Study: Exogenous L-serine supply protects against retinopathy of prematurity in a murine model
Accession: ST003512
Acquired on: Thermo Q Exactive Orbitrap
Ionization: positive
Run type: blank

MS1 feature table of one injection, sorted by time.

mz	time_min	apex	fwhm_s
144.950	18.54	2.6e4	45
84.766	18.54	6.7e3	43
138.055	18.56	6.7e3	40
135.101	18.58	7.2e3	12
111.080	18.58	6.3e3	47
104.126	18.63	5.0e4	5
145.108	18.63	1.6e4	16
225.094	18.63	1.0e4	174
225.195	18.63	6.3e3	8
148.096	18.63	6.3e3	27
184.060	18.63	6.2e3	37
140.021	18.63	6.0e3	26
74.109	18.67	9.8e3	21
359.024	18.67	8.6e3	127
290.867	18.67	7.5e3	45
158.922	18.70	7.1e3	166
368.882	18.70	6.8e3	33
234.910	18.72	6.7e3	19
313.912	18.72	6.5e3	52
75.056	18.74	6.5e3	40
84.766	18.74	6.2e3	12
243.206	18.74	6.0e3	15
342.853	18.81	2.5e4	14
221.149	18.81	1.5e4	18
364.835	18.81	1.4e4	15
78.368	18.81	6.8e3	88
380.809	18.81	6.3e3	8
74.085	18.83	1.2e4	18
129.054	18.83	6.1e3	40
109.076	18.86	2.5e4	51
156.101	18.90	6.7e3	116
144.951	18.93	2.1e4	15
225.195	18.93	7.4e3	46
198.970	18.93	6.1e3	104
215.157	18.95	6.6e3	25
304.247	18.95	6.0e3	45
191.073	18.97	6.4e3	113
126.102	19.00	3.6e4	44
145.013	19.00	2.5e4	30
368.882	19.00	7.2e3	40
125.090	19.00	6.8e3	56
239.997	19.00	6.4e3	117
126.066	19.00	6.1e3	72
96.011	19.02	9.1e3	198
264.036	19.02	7.8e3	221
122.008	19.02	7.2e3	273
224.048	19.02	7.1e3	91
235.060	19.04	2.9e4	284
279.011	19.06	2.3e4	233
290.905	19.06	7.4e3	124
83.086	19.06	6.7e3	86
94.930	19.09	6.8e3	56
222.024	19.09	6.2e3	43
213.073	19.09	6.1e3	12
105.954	19.11	3.8e4	32
311.261	19.11	6.4e3	47
382.315	19.11	6.3e3	48
294.972	19.13	1.2e4	110
97.065	19.13	7.0e3	252
78.369	19.13	6.8e3	31
130.061	19.13	6.6e3	23
314.268	19.13	6.1e3	41
240.997	19.18	2.1e4	211
319.879	19.18	6.0e3	21
274.931	19.20	1.1e4	207
240.004	19.20	1.0e4	92
320.242	19.20	8.3e3	55
174.038	19.20	6.0e3	11
200.008	19.23	7.4e3	59
256.972	19.23	6.0e3	15
307.027	19.25	3.0e4	199
244.190	19.25	6.7e3	76
231.046	19.27	1.4e4	168
212.094	19.27	9.4e3	287
240.000	19.30	2.8e4	214
277.981	19.30	1.4e4	185
74.086	19.30	1.1e4	25
146.948	19.30	1.0e4	25
299.019	19.30	9.6e3	73
78.985	19.30	6.3e3	30
129.054	19.30	6.1e3	25
124.112	19.30	6.0e3	69
105.954	19.32	4.3e4	37
115.087	19.32	6.5e3	85
200.073	19.32	6.0e3	43
141.051	19.34	1.0e4	195
218.015	19.34	6.4e3	30
349.073	19.36	3.2e4	208
220.990	19.36	1.3e4	230
283.044	19.36	1.1e4	97
282.051	19.36	8.2e3	113
213.126	19.36	6.7e3	42
150.055	19.36	6.3e3	37
230.049	19.39	1.9e4	199
133.031	19.39	1.0e4	317
439.141	19.39	6.0e3	69
208.990	19.41	9.8e3	105
293.062	19.41	8.7e3	154
140.021	19.41	6.7e3	52
259.190	19.41	6.4e3	108
213.073	19.41	6.1e3	21
316.978	19.43	2.8e4	210
120.102	19.43	1.8e4	33
365.104	19.43	1.0e4	110
286.041	19.43	9.0e3	94
161.024	19.43	7.2e3	174
156.961	19.46	9.3e3	445
150.026	19.46	6.6e3	19
285.007	19.46	6.5e3	123
159.047	19.46	6.3e3	13
73.065	19.46	6.2e3	28
205.154	19.48	2.2e4	43
158.117	19.48	7.3e3	105
175.971	19.48	6.0e3	37
225.041	19.50	9.1e3	126
107.049	19.50	6.0e3	11
396.915	19.53	1.0e4	218
216.035	19.53	9.6e3	255
218.149	19.53	8.9e3	26
254.974	19.55	4.5e4	236
204.153	19.55	2.7e4	25
144.950	19.55	2.4e4	66
74.085	19.55	1.2e4	65
316.284	19.55	6.5e3	117
352.908	19.57	6.9e3	157
125.090	19.57	6.5e3	51
324.845	19.64	1.0e4	320
239.997	19.71	7.4e3	116
154.133	19.71	6.4e3	23
212.164	19.73	6.9e3	37
180.903	19.73	6.1e3	19
199.985	19.76	1.4e4	365
315.300	19.76	1.1e4	211
118.032	19.78	6.4e3	35
275.927	19.80	2.1e4	243
172.169	19.80	7.5e3	176
198.970	19.80	6.8e3	24
293.115	19.83	6.1e3	7
241.031	19.85	1.4e4	200
171.959	19.85	9.2e3	138
311.261	19.85	6.9e3	32
148.096	19.85	6.8e3	26
382.315	19.85	6.3e3	15
86.111	19.87	2.5e4	11
86.082	19.89	2.5e4	17
282.047	19.89	1.5e4	98
130.933	19.89	9.2e3	143
252.996	19.89	6.6e3	21
338.869	19.89	6.2e3	51
105.954	19.94	4.2e4	11
184.060	19.94	7.1e3	144
78.368	19.94	6.8e3	34
132.047	19.94	6.4e3	79
124.112	19.94	6.3e3	54
144.951	19.96	2.2e4	33
146.948	19.96	9.8e3	29
137.107	19.99	6.3e3	169
69.034	20.01	6.5e3	69
116.082	20.03	2.5e4	21
83.086	20.03	6.2e3	33
187.143	20.05	7.0e3	91
87.094	20.08	7.8e3	58
118.032	20.08	6.6e3	8
74.086	20.10	1.1e4	19
210.196	20.10	9.1e3	295
145.013	20.15	2.1e4	44
266.159	20.19	1.2e4	14
161.128	20.19	6.2e3	54
714.807	20.21	9.7e3	10
332.951	20.24	1.3e4	226
219.898	20.24	6.5e3	51
78.368	20.24	6.5e3	23
136.112	20.24	6.2e3	90
221.897	20.24	6.0e3	45
74.108	20.28	1.4e4	59
299.963	20.28	1.2e4	142
97.040	20.31	7.2e3	126
192.159	20.31	7.0e3	32
140.021	20.31	6.7e3	55
313.912	20.31	6.1e3	47
319.008	20.33	6.4e3	22
105.954	20.35	4.0e4	40
288.202	20.35	6.6e3	85
112.931	20.35	6.4e3	26
84.765	20.38	7.0e3	86
154.133	20.38	7.0e3	30
322.825	20.38	6.3e3	14
153.090	20.38	6.1e3	22
253.945	20.40	2.0e4	184
236.899	20.40	1.2e4	235
156.101	20.40	6.4e3	37
76.076	20.42	3.4e4	30
116.093	20.42	7.9e3	18
318.912	20.42	7.1e3	52
75.056	20.42	7.1e3	102
213.126	20.42	6.4e3	87
123.040	20.44	3.2e4	281
155.079	20.47	2.8e4	29
171.052	20.47	7.6e3	26
177.060	20.49	1.4e4	23
